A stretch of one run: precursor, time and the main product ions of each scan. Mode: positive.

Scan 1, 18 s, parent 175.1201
DOMINANT, over 50%: [156.9736 138.9651 120.9540 102.9427]
MAJOR, 20 to 50%: [130.0965 131.0181 85.0568 148.0381 158.0912 84.0734 163.9999 74.8845 100.0824]
MINOR, 5 to 20%: [103.0836 116.0736 140.9588 161.0545 120.9178 136.9323 104.9296 114.0418 140.9863 147.9388 149.0366 150.9624 98.9923 134.9981 158.9768]

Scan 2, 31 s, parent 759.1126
DOMINANT, over 50%: [622.0279]
MAJOR, 20 to 50%: [121.0644]
MINOR, 5 to 20%: [623.0297 138.0908 122.0712 738.9450 139.0914 523.8682 598.2498]
TRACE, up to 5%: [347.1048 624.0141 202.9734 139.1243 185.9628 643.8538 322.1490 540.0183 565.1331 136.0534 330.9726 558.0047 364.8789 740.9317 446.8767 457.0114 91.0069 535.1543 455.9930]

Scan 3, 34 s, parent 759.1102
DOMINANT, over 50%: [622.0277]
MAJOR, 20 to 50%: [121.0659]
MINOR, 5 to 20%: [623.0313 138.0896 139.0977 136.0597 602.0172]
TRACE, up to 5%: [506.3467 590.4196 123.0681 374.0732 411.4317 539.9869 122.0686 155.0239 617.3917 441.9402 517.8875 400.2508 138.0601 186.0797 459.4669 547.3154 541.8969 617.0751 722.9626 621.7930 738.9723]

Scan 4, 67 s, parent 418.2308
DOMINANT, over 50%: [187.1444]
MAJOR, 20 to 50%: [187.0744 204.1004]
MINOR, 5 to 20%: [170.0436 143.1169 145.0594 205.1068 215.1370 141.0665 245.0530 98.0994 330.1593 113.0705 267.0637 154.0584 312.3599 101.0684 129.0990 197.1226 249.0751 124.0405 317.1009 130.0896 157.0934 201.1222 308.9693 131.0727 143.0943]

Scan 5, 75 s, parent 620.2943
DOMINANT, over 50%: [540.0067]
MAJOR, 20 to 50%: [477.9892 558.0168 475.9940]
MINOR, 5 to 20%: [393.9716 413.9780 455.9875 415.9745 331.9542 541.0084 289.9434 290.9283 351.9604 457.9831 125.9896 269.9375 353.9566 333.9524]
TRACE, up to 5%: [478.9847 373.9640 395.9658 329.9599 274.9306 270.9860 291.9398 559.0195 520.0019 391.9766]

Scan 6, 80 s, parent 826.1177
DOMINANT, over 50%: [622.0290 188.0701]
MAJOR, 20 to 50%: [623.0313]
MINOR, 5 to 20%: [205.0941 189.0733 624.0220 126.0625 543.1303 421.9596 643.9869 160.0803 304.8909 731.2770 144.0821 699.9557 187.8276 303.1028 206.1038 587.5582 203.0443 223.1223 435.9987 525.7705 146.0602 159.0885 621.9155]
TRACE, up to 5%: [540.0009]

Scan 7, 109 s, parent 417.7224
DOMINANT, over 50%: [173.1294 147.1125 130.0864 216.0993]
MAJOR, 20 to 50%: [244.0935 104.0519 197.1312 215.1404 201.0694 183.1155 170.0615 136.0747 110.0738 186.0894 246.1797 84.0434 120.0832 86.0948 159.0822 171.0760 225.1224 245.0837 101.0715]
MINOR, 5 to 20%: [199.0703 199.1073 201.1225 294.1444 132.1019]

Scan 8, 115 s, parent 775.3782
DOMINANT, over 50%: [186.1237 214.1183]
MAJOR, 20 to 50%: [442.2711 327.2010 215.1401 187.1173 314.1626 147.1117]
MINOR, 5 to 20%: [204.0864 218.1527 243.1316 201.1227 305.1787 186.0923 141.1010 312.1577 173.0935 200.1421 138.0583 442.2291 420.2074 185.1683 519.2730 84.0421 169.0969 183.1520 230.1142 282.1785]

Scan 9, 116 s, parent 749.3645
DOMINANT, over 50%: [303.1276]
MAJOR, 20 to 50%: [285.1194 214.0843 215.1417 419.2290 749.3666 443.2718 155.0794 232.0946 442.2653 302.1410 300.1556 197.1319 187.1068]
MINOR, 5 to 20%: [147.1145 418.1451 288.1430 334.1464 201.0897 388.2174 219.1342 86.0951 157.0955 160.0820 275.1343 228.1347 513.2401 143.1115]

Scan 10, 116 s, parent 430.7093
DOMINANT, over 50%: [203.0822]
MAJOR, 20 to 50%: [157.0772]
MINOR, 5 to 20%: [329.1059 204.0851 130.0645 316.1656 86.0963 136.0746 312.0777]
TRACE, up to 5%: [171.0926 159.0943 330.1089 283.1035 156.0815 268.0901 187.1061 313.0803 183.1149 284.0898 120.0799 256.0891 331.1001 242.0749 254.0757 158.0809 317.1705 155.1163 131.0697]

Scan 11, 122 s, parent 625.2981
DOMINANT, over 50%: [622.0276]
MAJOR, 20 to 50%: [623.0312]
MINOR, 5 to 20%: [540.0046 477.9872 558.0177 187.1087 393.9703 475.9939]
TRACE, up to 5%: [541.0074 455.9858 413.9782 331.9528 120.0802 274.1187 478.9910 559.0192 415.9707 235.1080 351.9600 456.9908]

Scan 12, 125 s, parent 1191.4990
DOMINANT, over 50%: [462.2671 480.2770 498.2869]
MAJOR, 20 to 50%: [463.2705 499.2909 481.2802]
MINOR, 5 to 20%: [516.2974 1031.5845 1013.5790 337.2529 1111.5394 478.2622 1032.5911 464.2672 1014.5764 482.2776 500.2889]
TRACE, up to 5%: [1112.5427 1015.5748 514.2808 1033.5898 517.2991 1093.5308 1029.5703 496.2711 338.2572 460.2513 1113.5430]

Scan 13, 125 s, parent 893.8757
DOMINANT, over 50%: [462.2666 480.2777]
MAJOR, 20 to 50%: [463.2686 498.2867 337.2524]
MINOR, 5 to 20%: [481.2795 499.2904 464.2668 516.2955 319.2418 478.2626 338.2551 482.2764]
TRACE, up to 5%: [208.0654 126.0210 227.1440 517.2996 500.2865 209.1321 465.2686 460.2513 335.2367]

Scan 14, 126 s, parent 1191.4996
DOMINANT, over 50%: [462.2665 480.2767 498.2871]
MAJOR, 20 to 50%: [463.2698 481.2794 499.2904]
MINOR, 5 to 20%: [337.2518 516.2958 1013.5798 1031.5850 1111.5415 482.2754 1014.5748 464.2667 1032.5897 500.2881 1112.5430 1033.5917]
TRACE, up to 5%: [995.5718 517.2992 1093.5327 338.2556 1015.5782 478.2620 1113.5404 1094.5249 320.1613 514.2855]

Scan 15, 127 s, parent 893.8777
DOMINANT, over 50%: [462.2657 480.2747]
MAJOR, 20 to 50%: [463.2695 498.2866]
MINOR, 5 to 20%: [337.2534 481.2795 499.2913 338.2555 482.2798 464.2687 208.0641 126.0206]
TRACE, up to 5%: [516.2976 319.2445 478.2618 465.2650 517.3030 353.1641 199.1493 500.2931 213.1628 483.2775 227.1425 420.2157 295.2427 354.1732 355.1766 461.2490]

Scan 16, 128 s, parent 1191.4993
DOMINANT, over 50%: [462.2666 480.2758 498.2869]
MAJOR, 20 to 50%: [481.2787 463.2697 337.2534]
MINOR, 5 to 20%: [516.3011 499.2919 1031.5836 1111.5461 1032.5900 1013.5817 1014.5761 464.2659 482.2744 517.3009 500.2873 480.1936 1112.5481 514.2813 319.2410]
TRACE, up to 5%: [1033.5905 1094.5203 460.2519 208.0666 227.1502 496.2649 1029.5698]

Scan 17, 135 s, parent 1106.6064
DOMINANT, over 50%: [591.3161]
MAJOR, 20 to 50%: [592.3196 593.3310]
MINOR, 5 to 20%: [343.1645 480.2766 462.2686 594.3315 464.2793 344.1714 468.2478]
TRACE, up to 5%: [498.2842 481.2772 467.2398 466.2336 595.3398 469.2567 470.2258 337.2550 516.2911 204.0847 589.3038 345.1367 463.2710]

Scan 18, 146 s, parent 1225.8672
DOMINANT, over 50%: [373.2742 355.2638]
MAJOR, 20 to 50%: [374.2769]
MINOR, 5 to 20%: [391.2836 356.2667]
TRACE, up to 5%: [817.5778 337.2525 392.2869 375.2801 409.2936 405.2620 387.2519 818.5809 357.2701]

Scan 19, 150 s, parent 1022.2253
DOMINANT, over 50%: [373.2743 355.2638 391.2844]
MAJOR, 20 to 50%: [374.2770]
MINOR, 5 to 20%: [392.2877 356.2667 337.2528]
TRACE, up to 5%: [817.5795 375.2792 159.1172 818.5837 407.2784 393.2903 357.2707]

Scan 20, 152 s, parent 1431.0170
DOMINANT, over 50%: [373.2738 391.2841]
MAJOR, 20 to 50%: [355.2631 374.2769 392.2870 817.5777]
MINOR, 5 to 20%: [356.2666 407.2786 818.5834 371.2595 389.2686 337.2516]
TRACE, up to 5%: [375.2802 393.2886 408.2814 819.5828 372.2594 390.2705 353.2464 357.2702]

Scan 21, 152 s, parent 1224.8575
DOMINANT, over 50%: [373.2739 391.2841 355.2630]
MAJOR, 20 to 50%: [374.2771 392.2872]
MINOR, 5 to 20%: [407.2785 356.2661 371.2582 817.5799 389.2679 353.2466 337.2516 818.5837]
TRACE, up to 5%: [375.2797 390.2713 408.2816 393.2913 372.2617 819.5881 159.1180]

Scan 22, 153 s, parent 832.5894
DOMINANT, over 50%: [355.2632 371.2571 389.2682 353.2466 373.2732 407.2777 391.2824]
MAJOR, 20 to 50%: [429.2621 408.2814 372.2617 390.2723 424.3056 354.2516 374.2775]
MINOR, 5 to 20%: [356.2664 632.4075 337.2539 632.9136 387.2537 425.3091 427.2428 343.2629 422.2058 426.3178 631.4037 271.1692 335.2345 392.2865]

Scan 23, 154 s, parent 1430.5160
DOMINANT, over 50%: [373.2733 391.2835]
MAJOR, 20 to 50%: [355.2630 817.5853 374.2750 407.2773 392.2819]
MINOR, 5 to 20%: [389.2674 371.2580 356.2683 818.5853 431.2728 353.2459 372.2650 408.2799 405.2615 819.5933 337.2509 840.5621 398.1941 400.2187 406.2692 415.3159 820.5879 817.5002 655.2852 409.2905 424.3185]

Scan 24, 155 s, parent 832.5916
DOMINANT, over 50%: [373.2738]
MAJOR, 20 to 50%: [355.2633]
MINOR, 5 to 20%: [374.2769 426.3210 391.2842 371.2583 389.2677 353.2458 356.2664 407.2776]
TRACE, up to 5%: [429.2621 354.2502 372.2613 405.2604 424.3046 427.3211 337.2509 392.2880 375.2815 408.2820]

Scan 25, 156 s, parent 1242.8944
DOMINANT, over 50%: [373.2748]
MAJOR, 20 to 50%: [426.3216 374.2778 817.5806]
MINOR, 5 to 20%: [355.2640 818.5836 391.2844 427.3244 431.2765]
TRACE, up to 5%: [799.5692 356.2669 800.5725 819.5866 375.2798 392.2883]

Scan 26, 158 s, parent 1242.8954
DOMINANT, over 50%: [373.2744 426.3216]
MAJOR, 20 to 50%: [817.5796 374.2776 355.2637]
MINOR, 5 to 20%: [818.5833 427.3239 431.2761 391.2838 356.2675 799.5699]
TRACE, up to 5%: [819.5842 375.2802 834.6052 424.3044 392.2874 428.3278 800.5714 429.2603 432.2789]

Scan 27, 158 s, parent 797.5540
DOMINANT, over 50%: [355.2630 373.2730]
MAJOR, 20 to 50%: [356.2658 389.2684 353.2468]
MINOR, 5 to 20%: [374.2776 371.2581 337.2528 335.2363 372.2607]
TRACE, up to 5%: [354.2495 343.2617 247.1700 390.2706 245.1543 213.1653 391.2794 357.2678 375.2779 261.1855 145.1007 147.1177 161.1322 159.1178 207.1385 319.2401 259.1712 193.1224]

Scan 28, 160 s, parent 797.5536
DOMINANT, over 50%: [355.2631 373.2730]
MAJOR, 20 to 50%: [356.2660 389.2673 353.2477]
MINOR, 5 to 20%: [371.2586 374.2784 335.2367 245.1554 337.2517 354.2504 159.1162 390.2717 357.2722]
TRACE, up to 5%: [372.2585 213.1651 343.2656 389.1965 207.1359 261.1854 167.1059 259.1677 173.1334 147.1166 391.2822 193.1240 135.1182 231.1723]

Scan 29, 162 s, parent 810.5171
DOMINANT, over 50%: [402.2310 277.2165]
MAJOR, 20 to 50%: [403.2339 126.0226]
MINOR, 5 to 20%: [278.2203 355.2601 353.2479 371.2550 373.2738 404.2306 249.2236 407.2808 259.2054 389.2683 121.1026]
TRACE, up to 5%: [241.1970 357.2803 127.0270 384.2243 195.1394 415.2772 390.2278 155.1082 260.2133 135.1209 149.1359 231.1672 408.2815]

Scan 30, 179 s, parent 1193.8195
DOMINANT, over 50%: [413.2666]
MAJOR, 20 to 50%: [414.2679]
MINOR, 5 to 20%: [411.2497 415.2773 803.5470 392.2889 391.2816 373.2735]
TRACE, up to 5%: [408.3090 412.2512 431.2757 413.1533 804.5452 805.5310 374.2776 410.3241 409.3044 803.4455 355.2582 86.0995 140.1150 559.2501]

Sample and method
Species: Mus musculus
Mass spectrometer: impact
Genotype: ApoE knockout
Material: feces
Title: ApoE-Knockout Mice Hypoxia Antibiotics
Repository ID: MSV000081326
